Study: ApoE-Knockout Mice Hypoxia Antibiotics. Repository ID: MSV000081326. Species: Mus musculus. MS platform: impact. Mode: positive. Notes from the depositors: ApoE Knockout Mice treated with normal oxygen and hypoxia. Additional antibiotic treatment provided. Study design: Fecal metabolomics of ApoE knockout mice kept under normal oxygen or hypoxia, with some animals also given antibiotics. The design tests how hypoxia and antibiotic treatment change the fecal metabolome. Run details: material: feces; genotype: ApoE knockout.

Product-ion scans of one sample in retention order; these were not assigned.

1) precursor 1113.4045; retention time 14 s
<pre>
126.0540[96]
127.0554[83]
138.0569[412]
139.0582[72]
144.0657[65]
168.0656[332]
186.0756[219]
204.0872[999]
205.0869[85]
366.1408[627]
367.1420[127]
471.1947[77]
528.1929[199]
529.1956[84]
</pre>

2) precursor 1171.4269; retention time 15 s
<pre>
126.0544[161]
138.0525[230]
168.0658[195]
186.0770[470]
204.0867[999]
314.0839[208]
332.0967[153]
365.1033[126]
366.1416[257]
407.1676[257]
471.2221[131]
527.1677[126]
528.1846[252]
851.2769[119]
</pre>

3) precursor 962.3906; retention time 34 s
<pre>
126.0561[339]
138.0566[242]
167.0377[152]
186.0764[563]
189.0862[240]
204.0865[999]
205.0923[145]
274.0927[842]
275.0910[150]
292.1033[341]
306.1669[653]
366.1394[244]
495.1848[271]
657.2295[312]
</pre>

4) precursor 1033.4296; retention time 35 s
<pre>
126.0539[203]
144.0669[150]
168.0657[264]
186.0753[306]
189.1234[249]
204.0876[999]
274.0929[631]
292.1018[281]
366.1389[760]
377.2017[454]
495.1793[353]
580.2842[182]
657.2336[340]
658.2355[151]
</pre>

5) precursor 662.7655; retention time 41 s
<pre>
121.0274[288]
126.0552[310]
167.0338[409]
179.0352[184]
186.0774[269]
189.1238[250]
196.0594[233]
197.0457[412]
204.0870[449]
214.0718[179]
270.1418[220]
274.0925[999]
292.1027[319]
377.2046[208]
</pre>

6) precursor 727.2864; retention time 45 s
<pre>
144.0654[164]
167.0345[312]
179.0346[229]
186.0759[174]
197.0452[366]
204.0878[289]
274.0922[999]
275.0958[244]
292.1026[423]
300.1199[278]
318.1314[218]
399.1876[247]
417.1953[166]
506.2461[322]
</pre>

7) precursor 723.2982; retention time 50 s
<pre>
126.0548[241]
138.0544[217]
167.0330[391]
168.0670[271]
179.0358[215]
186.0772[424]
197.0449[446]
199.1080[353]
204.0874[379]
217.1189[406]
274.0919[999]
369.1780[236]
555.2392[303]
573.2510[537]
</pre>

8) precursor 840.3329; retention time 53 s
<pre>
126.0539[172]
168.0649[226]
186.0785[479]
196.0592[272]
204.0878[520]
215.0583[203]
215.1419[207]
217.1187[367]
256.0826[160]
274.0937[999]
275.0961[162]
366.1418[210]
480.2099[200]
498.2251[181]
</pre>

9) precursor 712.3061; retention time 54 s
<pre>
121.0272[233]
167.0349[351]
179.0344[231]
196.0640[188]
197.0455[508]
204.0876[301]
256.0805[182]
259.1424[168]
274.0924[999]
292.1008[347]
476.2811[739]
477.2887[172]
679.3604[828]
680.3637[339]
</pre>

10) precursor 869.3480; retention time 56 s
<pre>
167.0341[214]
179.0339[114]
186.0769[158]
197.0444[133]
204.0879[228]
217.1182[176]
274.0927[999]
275.0954[168]
292.1027[190]
555.2394[222]
573.2499[355]
574.2506[124]
603.2955[183]
789.3633[242]
</pre>

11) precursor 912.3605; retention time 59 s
<pre>
167.0336[195]
179.0336[215]
186.0742[154]
197.0458[242]
204.0883[297]
256.0835[166]
274.0923[999]
275.0970[279]
292.1031[347]
642.2708[131]
660.2854[258]
661.2847[183]
876.3939[409]
877.4003[174]
</pre>

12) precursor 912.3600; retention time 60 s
<pre>
167.0341[180]
179.0352[94]
186.0770[148]
197.0444[166]
204.0876[197]
217.1182[105]
274.0917[999]
275.0957[162]
292.1022[432]
603.3010[152]
642.2723[136]
660.2822[249]
876.3938[272]
877.3892[119]
</pre>

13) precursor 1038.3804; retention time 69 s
<pre>
121.0274[127]
126.0524[141]
138.0559[641]
168.0647[725]
186.0768[195]
204.0855[836]
274.0908[600]
275.0900[131]
292.1003[226]
366.1379[999]
367.1413[135]
755.2817[129]
857.3307[183]
858.3256[159]
</pre>

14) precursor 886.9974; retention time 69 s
<pre>
138.0561[251]
168.0667[350]
169.0695[116]
186.0765[203]
187.0777[160]
204.0880[999]
205.0898[197]
233.0505[133]
233.1490[448]
274.0952[122]
275.0886[125]
366.1349[468]
422.1940[114]
436.2288[260]
</pre>

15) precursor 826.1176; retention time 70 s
<pre>
146.0603[58]
188.0724[370]
189.0711[92]
204.0865[98]
205.0986[98]
621.9071[52]
622.0296[999]
623.0303[181]
624.0291[48]
</pre>

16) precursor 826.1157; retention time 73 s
<pre>
132.0811[56]
138.0549[45]
146.0610[52]
188.0705[539]
189.0736[72]
204.0845[68]
205.0973[134]
274.0871[66]
540.0069[49]
622.0280[999]
623.0322[123]
</pre>

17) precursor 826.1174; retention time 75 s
<pre>
138.0570[75]
144.0798[40]
146.0610[88]
159.0922[59]
186.0773[44]
188.0702[452]
189.0750[73]
204.0883[63]
205.0988[118]
206.1056[53]
274.0952[41]
622.0289[999]
623.0319[228]
</pre>

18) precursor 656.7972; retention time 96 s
<pre>
121.0285[230]
126.0557[377]
138.0536[345]
167.0332[523]
179.0334[294]
186.0772[355]
197.0459[294]
215.1399[484]
230.1120[271]
256.0787[235]
274.0927[999]
292.1026[269]
409.2394[242]
444.2445[414]
</pre>

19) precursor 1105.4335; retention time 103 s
<pre>
116.0683[158]
138.0551[228]
144.0675[172]
168.0646[288]
186.0760[231]
204.0876[999]
247.1134[152]
274.0907[694]
281.0977[194]
292.1023[285]
334.1424[227]
366.1378[516]
449.2048[383]
657.2360[186]
</pre>

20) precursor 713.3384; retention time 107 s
<pre>
121.0289[202]
126.0550[285]
138.0551[196]
144.0658[228]
167.0341[370]
186.0764[335]
197.0445[337]
204.0863[460]
211.1447[294]
256.0822[186]
274.0924[999]
292.1023[287]
656.3607[484]
657.3626[199]
</pre>

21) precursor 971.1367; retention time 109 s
<pre>
106.0651[222]
160.0430[146]
174.0561[178]
192.0482[194]
204.0863[80]
274.0928[46]
333.0909[44]
350.1164[283]
351.1192[55]
622.0282[999]
623.0312[151]
</pre>

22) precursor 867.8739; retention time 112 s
<pre>
167.0339[207]
179.0355[103]
186.0762[153]
197.0451[188]
204.0872[199]
215.0563[134]
256.0796[101]
274.0928[999]
275.0948[109]
292.1025[289]
294.1799[91]
545.2906[334]
546.2933[106]
787.4182[234]
</pre>

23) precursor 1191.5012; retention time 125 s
<pre>
337.2526[117]
462.2668[999]
463.2697[277]
464.2678[60]
480.2772[628]
481.2803[177]
498.2881[553]
499.2907[167]
516.2983[127]
1013.5745[109]
1014.5797[63]
1031.5859[127]
1032.5908[63]
1111.5431[75]
</pre>

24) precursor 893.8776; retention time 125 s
<pre>
319.2413[51]
337.2520[195]
338.2556[50]
462.2665[999]
463.2696[302]
464.2675[91]
480.2773[381]
481.2798[110]
498.2863[255]
499.2897[74]
516.2966[40]
</pre>

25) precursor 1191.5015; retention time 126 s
<pre>
337.2522[126]
462.2669[999]
463.2690[286]
464.2660[68]
480.2764[811]
481.2806[299]
498.2874[620]
499.2896[178]
516.2980[126]
1013.5744[125]
1014.5764[92]
1031.5880[142]
1032.5898[86]
1111.5428[74]
</pre>

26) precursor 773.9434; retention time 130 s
<pre>
126.0222[470]
161.1320[66]
208.0634[54]
319.2413[75]
337.2522[249]
338.2559[73]
355.2621[166]
356.2650[41]
462.2662[517]
463.2692[172]
480.2761[999]
481.2805[276]
482.2758[97]
498.2883[115]
</pre>

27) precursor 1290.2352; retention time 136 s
<pre>
462.2669[999]
463.2701[265]
464.2685[79]
480.2773[618]
481.2804[194]
482.2804[72]
498.2867[460]
499.2887[150]
500.2877[59]
516.2979[353]
517.2999[77]
1031.5874[256]
1032.5851[147]
1033.5978[78]
</pre>

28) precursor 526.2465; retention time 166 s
<pre>
107.0867[66]
123.1188[82]
126.0232[114]
154.0635[99]
169.0877[66]
181.0827[124]
182.0599[110]
197.0813[999]
198.0854[118]
231.0995[91]
235.0960[107]
237.1152[71]
245.1176[72]
263.1252[67]
</pre>

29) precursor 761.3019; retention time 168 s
<pre>
184.0735[351]
185.0794[47]
238.1212[66]
241.1360[148]
299.1391[843]
300.1413[243]
457.1615[97]
458.1644[53]
475.1697[999]
476.1725[258]
477.1700[47]
583.2470[46]
</pre>

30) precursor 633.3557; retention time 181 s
<pre>
77.0394[191]
93.0686[183]
121.1009[166]
130.0508[211]
131.0864[211]
143.0839[161]
144.1026[258]
147.1164[150]
157.0981[186]
183.0639[178]
238.1736[158]
244.2228[161]
411.2537[150]
633.3551[999]
</pre>
